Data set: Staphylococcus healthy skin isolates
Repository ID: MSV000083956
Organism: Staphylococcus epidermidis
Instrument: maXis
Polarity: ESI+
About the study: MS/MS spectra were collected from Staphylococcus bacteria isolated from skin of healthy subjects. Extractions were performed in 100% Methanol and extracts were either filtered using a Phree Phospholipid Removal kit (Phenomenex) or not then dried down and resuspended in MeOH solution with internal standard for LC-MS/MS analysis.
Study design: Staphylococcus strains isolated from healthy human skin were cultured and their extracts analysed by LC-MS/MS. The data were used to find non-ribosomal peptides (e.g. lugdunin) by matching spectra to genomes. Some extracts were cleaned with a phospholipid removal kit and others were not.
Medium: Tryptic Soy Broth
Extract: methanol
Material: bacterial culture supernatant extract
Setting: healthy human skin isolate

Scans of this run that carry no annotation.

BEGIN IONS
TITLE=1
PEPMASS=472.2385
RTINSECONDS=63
472.239 100
470.241 5
456.236 6
418.147 5
340.187 7
247.132 12
246.141 13
245.099 8
244.127 10
229.156 6
228.111 5
227.102 41
221.096 5
215.135 8
209.089 7
201.124 5
200.108 9
199.106 23
187.108 9
185.170 5
181.089 5
106.048 5
END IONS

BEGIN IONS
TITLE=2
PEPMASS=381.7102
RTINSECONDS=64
381.709 32
380.193 30
367.209 7
292.126 35
275.110 9
270.139 7
240.135 25
239.148 31
239.109 8
216.145 7
215.138 43
211.144 9
207.113 8
182.100 6
181.096 30
173.089 7
156.075 8
147.042 8
137.080 8
136.076 100
129.101 18
110.073 9
END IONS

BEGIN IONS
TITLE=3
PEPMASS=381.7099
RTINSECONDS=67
381.708 20
380.191 100
380.134 9
373.189 12
293.133 7
292.128 40
275.108 8
270.141 18
240.137 21
240.094 8
235.101 7
215.138 27
205.096 11
188.070 15
181.093 11
175.116 7
156.078 12
137.082 8
136.074 62
110.071 10
106.042 8
86.097 8
END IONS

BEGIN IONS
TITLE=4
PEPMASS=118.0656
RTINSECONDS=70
118.065 100
91.054 11
END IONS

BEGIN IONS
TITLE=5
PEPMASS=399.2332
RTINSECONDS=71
399.235 100
311.199 2
278.143 2
271.171 2
270.129 2
269.126 3
244.118 2
229.118 2
212.097 3
206.096 4
205.093 16
205.062 2
197.124 5
189.075 4
188.070 15
187.102 3
175.119 5
159.089 4
158.094 14
146.058 3
116.073 2
116.063 2
END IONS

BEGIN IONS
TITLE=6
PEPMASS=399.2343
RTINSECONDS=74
399.235 100
285.153 2
271.179 5
230.112 3
229.116 4
228.174 2
225.125 3
224.141 2
205.095 13
197.127 12
189.074 3
188.072 12
185.089 2
183.111 2
177.108 2
175.119 15
158.095 11
148.062 2
147.067 2
146.056 3
146.042 2
116.070 3
END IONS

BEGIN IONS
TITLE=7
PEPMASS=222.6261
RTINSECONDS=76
221.112 19
213.075 19
204.953 11
202.121 15
201.124 19
200.102 23
199.098 19
192.059 26
185.163 45
178.087 20
175.079 24
173.129 75
166.121 16
166.109 14
155.117 22
147.072 16
130.045 100
120.082 29
116.090 29
115.089 30
104.054 26
99.012 30
END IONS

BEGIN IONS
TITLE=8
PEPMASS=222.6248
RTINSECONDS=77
221.104 12
201.119 75
199.109 14
185.165 16
183.122 16
181.098 16
180.092 14
175.124 13
175.088 13
174.076 16
173.123 66
169.134 16
169.061 20
166.121 14
136.093 19
135.084 15
130.049 100
130.021 13
115.086 17
100.014 16
88.034 16
84.048 24
END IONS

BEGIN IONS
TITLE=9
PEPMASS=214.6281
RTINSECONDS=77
213.121 23
213.084 16
195.101 15
187.150 26
187.122 10
185.135 12
181.098 13
173.135 17
171.114 12
170.133 21
166.122 13
148.115 13
130.049 100
128.066 13
120.010 10
118.076 15
116.058 13
115.084 17
110.062 14
102.052 13
99.063 19
84.043 30
END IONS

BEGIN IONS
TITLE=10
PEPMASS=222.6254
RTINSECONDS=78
221.109 23
202.113 13
201.131 20
199.107 13
190.091 23
185.155 41
183.143 15
181.101 17
173.126 100
167.127 17
167.088 24
166.123 52
166.113 45
166.030 13
163.050 19
142.043 26
138.089 16
130.049 55
115.087 38
103.057 14
98.056 18
84.047 46
END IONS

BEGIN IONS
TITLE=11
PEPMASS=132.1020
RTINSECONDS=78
95.062 34
86.100 100
86.062 21
END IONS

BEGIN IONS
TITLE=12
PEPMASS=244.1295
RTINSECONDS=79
244.129 100
240.125 10
226.159 19
217.127 11
214.195 7
208.087 8
199.139 8
188.132 11
171.072 7
167.118 7
167.093 12
147.114 8
146.063 10
143.084 7
134.049 10
130.086 9
129.099 11
127.063 7
120.082 7
110.070 8
84.085 10
80.051 8
END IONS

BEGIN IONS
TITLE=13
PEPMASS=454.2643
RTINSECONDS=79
454.264 100
436.227 13
377.132 4
337.190 4
245.134 7
244.130 54
240.133 6
231.094 4
230.150 5
230.111 4
229.152 32
229.122 17
228.131 23
227.099 4
226.106 4
216.141 14
215.139 40
212.110 6
211.106 23
187.103 5
183.111 6
120.068 4
END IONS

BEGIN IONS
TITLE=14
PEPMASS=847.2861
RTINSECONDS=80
847.289 100
809.002 6
807.997 32
750.311 9
749.300 13
702.208 6
603.229 11
475.197 9
474.191 26
457.160 6
444.248 14
439.131 6
428.251 8
345.161 10
328.124 22
310.102 9
282.108 8
276.139 12
259.106 12
244.130 19
241.083 8
165.106 6
END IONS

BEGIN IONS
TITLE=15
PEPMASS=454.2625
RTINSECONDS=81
454.267 100
436.227 17
372.144 5
337.188 12
333.162 6
254.152 10
244.126 58
240.133 15
230.110 5
229.155 18
229.117 25
228.134 10
227.099 9
216.142 16
215.138 90
211.108 20
185.168 6
180.078 11
169.134 7
169.103 6
147.071 5
129.103 8
END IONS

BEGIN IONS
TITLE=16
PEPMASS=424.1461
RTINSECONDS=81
422.208 24
309.157 19
277.111 26
276.132 50
259.105 24
258.104 39
244.166 21
244.131 30
241.086 56
231.112 19
229.115 20
195.077 18
183.088 20
181.057 33
166.060 20
165.102 28
147.075 100
130.051 72
120.069 19
102.057 35
102.037 19
101.069 30
END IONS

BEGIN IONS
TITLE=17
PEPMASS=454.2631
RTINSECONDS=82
454.265 100
452.238 7
437.232 8
436.223 8
252.103 6
245.131 10
244.128 83
244.074 6
240.134 6
230.077 9
229.152 22
229.118 24
228.135 12
227.097 5
216.140 16
215.139 79
211.107 9
185.163 8
183.114 8
180.075 24
129.101 12
116.072 5
END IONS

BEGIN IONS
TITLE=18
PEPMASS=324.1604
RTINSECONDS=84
307.116 8
301.143 8
277.141 9
272.135 100
262.160 12
237.126 10
229.155 32
213.061 9
210.131 9
200.150 16
195.078 12
187.100 8
183.152 34
167.098 8
166.085 8
166.053 13
164.093 8
157.078 8
120.082 12
116.069 8
110.068 8
100.021 9
END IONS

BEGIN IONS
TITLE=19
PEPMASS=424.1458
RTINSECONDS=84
303.147 36
302.171 41
267.061 33
259.096 43
253.099 34
245.122 36
244.135 64
241.095 35
241.072 37
229.115 46
226.091 33
211.111 35
200.093 42
195.110 39
188.105 35
165.105 40
148.057 42
147.077 100
130.051 87
129.104 40
120.077 55
102.053 49
END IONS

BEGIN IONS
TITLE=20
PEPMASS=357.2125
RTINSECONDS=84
357.211 100
339.191 13
289.078 11
268.161 9
243.155 16
242.148 85
242.119 14
229.115 18
227.170 12
226.120 17
211.146 14
196.097 15
195.111 9
183.117 14
183.093 16
168.071 9
148.060 10
133.059 24
131.118 10
127.082 12
116.067 9
86.097 10
END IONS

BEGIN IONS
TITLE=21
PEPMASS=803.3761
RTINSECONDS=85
803.378 100
582.328 6
576.296 5
473.247 9
472.241 25
445.251 12
444.239 19
431.222 5
414.225 4
373.165 11
355.162 8
333.148 5
332.143 24
316.184 5
248.078 4
244.124 20
241.122 5
240.135 5
235.085 7
230.111 8
203.097 5
186.091 4
END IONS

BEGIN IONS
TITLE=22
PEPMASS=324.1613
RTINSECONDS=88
301.160 18
294.142 6
273.140 12
272.135 100
271.143 6
271.105 5
255.106 5
244.143 9
230.153 6
229.152 66
229.118 13
227.098 7
213.089 12
211.142 4
210.094 9
200.147 11
184.151 6
184.129 5
183.148 27
166.056 9
112.089 5
86.096 9
END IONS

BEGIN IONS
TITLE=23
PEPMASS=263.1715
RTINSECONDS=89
245.170 5
245.091 18
244.165 68
244.131 7
227.106 4
213.119 5
203.079 7
195.100 5
188.072 6
186.132 13
185.130 46
168.079 4
167.082 6
158.141 4
157.133 100
147.112 5
129.104 7
126.055 4
120.080 5
98.063 5
87.101 5
84.078 5
END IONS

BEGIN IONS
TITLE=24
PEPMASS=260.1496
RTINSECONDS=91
245.128 22
245.087 43
244.169 16
244.122 39
243.134 32
215.087 20
213.083 53
205.089 23
198.105 24
197.125 20
195.076 29
167.082 100
166.053 17
156.070 23
150.060 31
132.102 47
130.045 29
129.103 53
104.044 16
86.100 22
84.046 30
84.020 19
END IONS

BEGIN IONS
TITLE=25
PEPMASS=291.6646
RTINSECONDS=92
283.158 60
275.141 33
261.135 34
247.152 45
247.106 90
245.142 49
244.168 75
240.128 46
240.098 40
230.852 32
229.122 34
227.099 45
225.127 34
222.127 33
215.138 33
201.091 36
188.057 31
185.129 44
183.152 41
158.061 47
143.120 60
129.102 100
END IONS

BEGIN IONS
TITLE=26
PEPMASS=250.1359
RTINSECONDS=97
248.148 6
247.136 9
235.121 37
219.144 38
207.118 11
200.139 7
197.136 6
189.142 6
184.118 7
180.042 5
178.085 9
169.093 10
163.105 6
157.076 13
156.074 32
148.077 7
121.082 6
120.081 100
110.074 16
104.051 13
90.056 9
84.083 9
END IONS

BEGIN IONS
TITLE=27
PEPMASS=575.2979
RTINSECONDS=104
573.293 100
572.283 40
486.221 23
428.199 33
370.206 21
349.137 32
331.163 28
331.129 27
330.166 46
245.122 22
245.091 22
244.130 81
244.087 40
242.154 23
234.109 43
227.175 30
227.102 66
217.084 44
215.139 33
199.178 57
199.108 27
189.088 25
END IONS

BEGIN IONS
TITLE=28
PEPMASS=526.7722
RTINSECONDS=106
526.766 62
361.195 20
342.220 21
341.215 69
327.157 9
318.127 9
286.176 15
257.156 9
251.151 33
244.163 18
244.131 31
242.153 10
240.135 13
230.118 14
227.099 8
225.122 12
224.157 10
223.156 39
204.101 18
203.103 100
178.135 14
110.070 29
END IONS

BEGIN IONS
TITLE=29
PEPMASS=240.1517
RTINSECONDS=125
235.118 60
234.121 89
230.171 27
229.151 68
223.154 43
200.173 21
199.168 23
191.137 22
190.129 27
183.163 30
178.138 35
167.066 18
166.061 86
133.065 24
120.081 32
119.080 20
116.059 23
115.084 23
110.071 64
93.035 30
87.103 18
86.098 100
END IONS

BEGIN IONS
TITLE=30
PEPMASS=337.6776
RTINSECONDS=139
270.137 4
268.167 4
263.104 3
262.125 3
261.126 9
245.129 13
245.105 7
244.128 100
234.132 7
233.128 13
227.100 7
171.112 58
169.132 4
169.097 4
159.094 4
147.078 12
143.117 49
136.080 6
116.068 5
110.071 9
106.053 4
86.097 4
END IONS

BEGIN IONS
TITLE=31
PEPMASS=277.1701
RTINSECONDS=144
254.194 31
244.126 96
230.063 30
227.102 70
225.099 30
215.133 61
212.149 32
211.141 95
210.157 35
197.171 29
188.120 30
188.076 31
183.145 100
169.129 41
147.054 31
136.072 54
130.053 59
129.068 42
118.089 31
107.055 36
102.059 28
86.099 66
END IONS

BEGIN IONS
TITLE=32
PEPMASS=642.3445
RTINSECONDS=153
640.367 100
473.230 20
472.239 38
440.258 14
433.248 27
415.218 27
413.242 45
399.176 12
356.156 13
325.187 19
316.186 23
284.126 33
263.138 58
256.141 22
245.116 33
244.127 85
229.154 28
227.100 23
226.117 38
212.102 16
211.146 18
183.148 21
END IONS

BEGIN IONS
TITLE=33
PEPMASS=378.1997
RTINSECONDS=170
376.226 51
358.209 21
355.163 20
245.128 49
244.128 75
243.132 26
229.151 96
229.114 19
217.141 21
213.160 72
212.102 100
211.138 18
203.063 26
201.122 30
185.164 66
175.073 21
173.129 51
172.111 19
167.071 19
120.081 21
116.066 24
86.098 40
END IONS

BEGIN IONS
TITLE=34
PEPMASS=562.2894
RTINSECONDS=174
562.289 51
560.306 16
376.186 10
335.167 10
334.174 22
329.225 5
328.221 23
307.164 4
245.132 5
244.127 6
230.161 8
229.154 100
229.118 11
217.120 9
211.141 9
208.097 11
201.119 7
188.108 6
187.106 76
183.108 6
175.109 5
120.080 10
END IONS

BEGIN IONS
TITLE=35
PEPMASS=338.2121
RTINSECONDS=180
324.223 6
296.234 3
279.149 5
261.141 5
261.120 3
251.154 7
245.121 3
238.134 8
237.133 50
233.139 5
229.157 4
220.104 17
212.147 4
210.152 3
209.138 10
183.149 3
178.134 5
166.062 16
117.072 4
116.071 100
110.071 7
86.100 6
END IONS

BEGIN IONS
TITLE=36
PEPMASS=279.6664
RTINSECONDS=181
264.142 6
263.139 13
211.085 4
200.143 6
199.146 31
199.093 3
197.124 5
197.098 3
195.104 4
183.127 9
182.113 8
180.101 5
172.149 5
171.148 54
169.133 10
167.121 6
167.091 5
166.086 47
149.053 4
121.081 10
120.081 100
86.095 6
END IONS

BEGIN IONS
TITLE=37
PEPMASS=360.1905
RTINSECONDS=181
360.190 100
358.204 13
264.151 8
263.133 34
261.159 10
251.132 13
243.136 11
229.146 16
229.105 8
227.172 21
211.144 11
199.184 13
188.127 10
183.149 13
166.102 8
155.097 8
148.068 9
131.044 10
120.078 8
116.081 8
106.045 9
98.056 11
END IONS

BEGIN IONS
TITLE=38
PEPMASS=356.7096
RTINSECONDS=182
356.712 3
355.167 4
300.168 3
294.153 3
291.160 3
241.152 4
240.144 38
231.157 4
230.157 13
229.153 100
227.170 5
223.117 11
213.133 3
212.150 3
199.178 6
197.100 10
183.151 3
183.120 6
180.076 3
120.079 3
116.068 8
110.071 4
END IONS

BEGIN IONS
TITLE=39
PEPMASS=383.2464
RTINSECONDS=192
381.216 8
339.244 6
326.241 15
323.193 7
310.188 7
292.133 7
245.130 16
244.127 100
229.151 25
227.092 8
215.145 11
213.157 44
211.143 19
210.104 6
185.167 19
183.142 8
182.119 8
181.099 7
169.129 15
147.078 18
133.053 6
84.049 6
END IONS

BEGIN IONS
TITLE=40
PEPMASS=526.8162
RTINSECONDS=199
526.823 33
425.208 6
398.282 9
397.280 20
369.287 5
344.249 6
326.206 8
302.148 6
284.193 30
245.184 12
230.154 10
229.154 100
213.161 10
211.148 5
199.143 11
197.126 7
185.165 13
185.129 26
183.149 8
169.137 5
155.084 5
116.071 5
END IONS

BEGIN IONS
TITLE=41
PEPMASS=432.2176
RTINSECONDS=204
428.214 4
397.210 6
316.161 5
298.155 9
255.149 5
251.154 5
246.125 5
245.128 19
229.154 11
227.102 12
226.121 5
224.110 7
223.109 25
217.132 5
199.104 13
175.097 5
169.100 8
141.103 6
121.087 11
120.082 100
116.068 14
106.049 5
END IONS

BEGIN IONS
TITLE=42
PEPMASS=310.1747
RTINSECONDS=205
310.171 100
308.198 15
293.170 18
289.162 12
265.096 8
250.142 11
245.124 17
201.130 15
197.175 18
192.074 18
191.074 13
185.081 15
179.058 16
166.073 11
165.100 30
150.094 11
139.114 14
121.079 15
91.047 12
END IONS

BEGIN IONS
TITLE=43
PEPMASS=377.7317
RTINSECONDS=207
360.192 8
357.157 7
346.221 6
330.172 9
290.139 18
283.184 9
282.191 19
265.156 13
263.130 12
230.154 17
229.154 100
229.108 7
225.167 17
217.128 11
211.109 8
198.098 8
197.132 14
197.103 8
183.148 12
180.068 12
169.130 8
116.070 23
END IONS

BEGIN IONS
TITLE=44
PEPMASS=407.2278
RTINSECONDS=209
407.229 4
389.227 3
292.066 2
244.127 4
242.127 2
240.151 2
229.146 2
218.135 3
217.139 2
216.141 8
215.140 100
194.104 4
193.097 53
193.066 4
186.089 2
183.110 3
170.131 4
169.138 4
137.105 4
134.041 3
116.070 11
116.035 3
END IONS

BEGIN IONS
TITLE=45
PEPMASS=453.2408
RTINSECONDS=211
349.181 31
345.178 24
344.179 20
326.168 19
324.233 24
267.126 21
263.138 36
254.146 20
247.140 47
235.144 46
229.155 48
229.113 24
227.103 27
219.146 36
217.134 37
174.050 19
173.131 20
169.100 26
162.036 19
132.083 19
118.087 100
116.072 51
END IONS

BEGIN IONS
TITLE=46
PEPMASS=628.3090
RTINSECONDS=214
628.310 9
584.312 10
513.237 8
469.252 42
441.262 9
400.162 9
383.231 8
356.172 21
327.210 13
326.205 100
301.125 10
275.115 13
259.117 26
244.130 9
231.122 33
230.150 8
230.109 10
229.154 36
217.129 11
211.143 44
183.146 35
116.070 12
END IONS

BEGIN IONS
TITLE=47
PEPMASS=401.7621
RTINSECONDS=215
384.158 4
376.198 6
365.218 4
364.237 20
269.053 5
252.150 6
251.149 25
249.093 6
245.097 4
235.130 5
234.128 6
231.158 5
230.156 8
230.125 9
229.155 100
222.113 4
211.141 4
198.120 4
183.152 6
166.061 7
116.071 31
87.099 4
END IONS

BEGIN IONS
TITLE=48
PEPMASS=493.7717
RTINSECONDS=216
399.195 14
383.230 7
365.211 10
360.188 8
341.148 7
337.221 18
269.160 8
264.137 5
263.139 23
245.126 19
244.131 6
236.150 5
235.147 15
231.162 8
230.160 5
229.154 32
217.136 8
217.105 6
183.147 6
136.078 8
117.076 13
116.070 100
END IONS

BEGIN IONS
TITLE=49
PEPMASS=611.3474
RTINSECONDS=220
455.260 10
395.262 12
393.263 9
326.204 6
296.194 9
287.153 31
259.153 22
247.120 7
246.113 12
245.110 100
244.129 12
230.113 24
229.154 15
227.104 8
211.144 15
209.087 6
197.128 10
183.146 7
177.087 13
174.066 12
169.134 7
116.072 17
END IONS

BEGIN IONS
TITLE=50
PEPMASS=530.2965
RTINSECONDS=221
530.301 55
399.199 15
382.246 10
328.216 12
326.195 12
302.146 19
277.152 12
268.160 15
264.128 10
245.117 13
244.119 14
230.161 14
230.115 15
229.158 100
227.101 17
223.110 17
217.116 11
215.136 69
198.118 13
155.081 13
127.089 11
86.095 18
END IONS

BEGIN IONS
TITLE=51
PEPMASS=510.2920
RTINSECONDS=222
510.291 18
473.306 5
437.183 5
397.224 5
396.231 12
395.227 76
368.241 6
367.223 9
342.177 6
327.150 4
326.212 4
283.149 23
282.143 100
254.148 9
245.119 14
244.131 6
229.157 10
215.143 6
212.100 6
210.130 5
116.071 18
86.098 5
END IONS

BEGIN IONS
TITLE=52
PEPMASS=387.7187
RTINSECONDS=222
387.717 15
385.147 15
369.194 15
326.206 15
312.116 18
302.162 45
285.136 20
245.130 30
230.163 31
229.154 100
229.113 15
227.148 16
217.129 29
209.136 21
202.135 15
197.101 21
186.084 32
183.150 15
140.094 16
137.038 15
118.088 15
86.099 27
END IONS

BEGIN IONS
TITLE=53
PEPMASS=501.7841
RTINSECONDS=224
473.279 9
408.190 7
399.202 9
384.227 10
383.228 77
376.220 15
287.175 8
286.175 7
261.114 6
245.126 25
240.170 5
230.157 14
229.153 100
217.132 16
213.155 33
211.145 6
186.165 12
185.163 33
183.154 7
155.080 9
116.074 7
86.098 9
END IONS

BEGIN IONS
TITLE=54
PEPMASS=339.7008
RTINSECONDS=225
326.200 5
325.199 19
324.226 6
323.134 8
323.051 6
293.103 5
280.178 13
267.144 6
244.126 5
233.132 5
227.117 5
223.087 15
213.116 12
212.118 85
212.060 6
196.090 11
195.088 26
189.035 5
185.108 15
117.067 12
116.071 100
116.025 5
END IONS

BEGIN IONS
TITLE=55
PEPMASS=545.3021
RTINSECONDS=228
483.175 16
463.254 17
463.227 18
422.247 24
383.215 42
337.204 21
302.140 16
300.200 33
286.172 18
263.132 20
245.124 35
230.158 24
229.152 100
223.104 17
213.125 17
211.110 17
201.120 33
183.135 16
174.129 20
173.129 49
152.082 16
116.071 97
END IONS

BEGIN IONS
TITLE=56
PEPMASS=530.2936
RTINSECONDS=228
530.297 34
511.237 6
447.747 5
360.185 6
302.147 5
301.113 8
288.151 5
284.149 6
284.092 6
273.131 6
244.130 22
234.131 6
230.160 7
229.153 100
223.096 5
217.135 7
213.088 5
204.022 5
195.112 6
183.147 7
147.066 8
116.067 12
END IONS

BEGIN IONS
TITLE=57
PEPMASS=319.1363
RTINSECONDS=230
319.138 100
317.113 15
301.087 9
277.126 75
271.118 6
259.118 8
256.089 13
234.972 8
233.140 13
231.734 4
231.118 13
231.090 13
176.061 15
174.053 13
173.127 11
168.075 9
164.043 9
163.057 14
146.017 9
118.038 15
END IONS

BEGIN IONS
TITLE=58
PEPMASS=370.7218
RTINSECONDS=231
354.158 22
325.143 31
316.150 26
304.139 28
301.182 22
300.171 19
273.207 41
271.174 23
261.080 18
257.176 32
245.133 26
244.129 100
244.085 24
232.084 25
213.134 24
209.132 26
209.088 19
208.034 34
198.129 22
196.073 31
160.110 47
147.076 65
END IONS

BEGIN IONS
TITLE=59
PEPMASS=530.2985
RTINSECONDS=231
530.306 40
511.251 24
493.258 11
381.159 10
380.161 41
284.112 14
283.108 69
270.145 9
256.115 19
255.110 95
252.135 12
245.110 9
244.128 9
230.160 15
230.111 10
229.154 100
229.114 12
228.122 16
227.120 37
227.085 9
197.129 12
183.146 11
END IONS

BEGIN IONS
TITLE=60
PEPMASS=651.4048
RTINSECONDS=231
522.223 20
463.256 24
409.257 20
360.191 29
344.176 19
342.184 34
330.185 24
328.229 21
326.202 25
310.208 22
300.114 19
263.135 21
246.135 23
245.116 28
244.128 79
230.156 26
230.113 68
229.157 43
217.137 24
215.135 100
186.118 24
171.141 25
END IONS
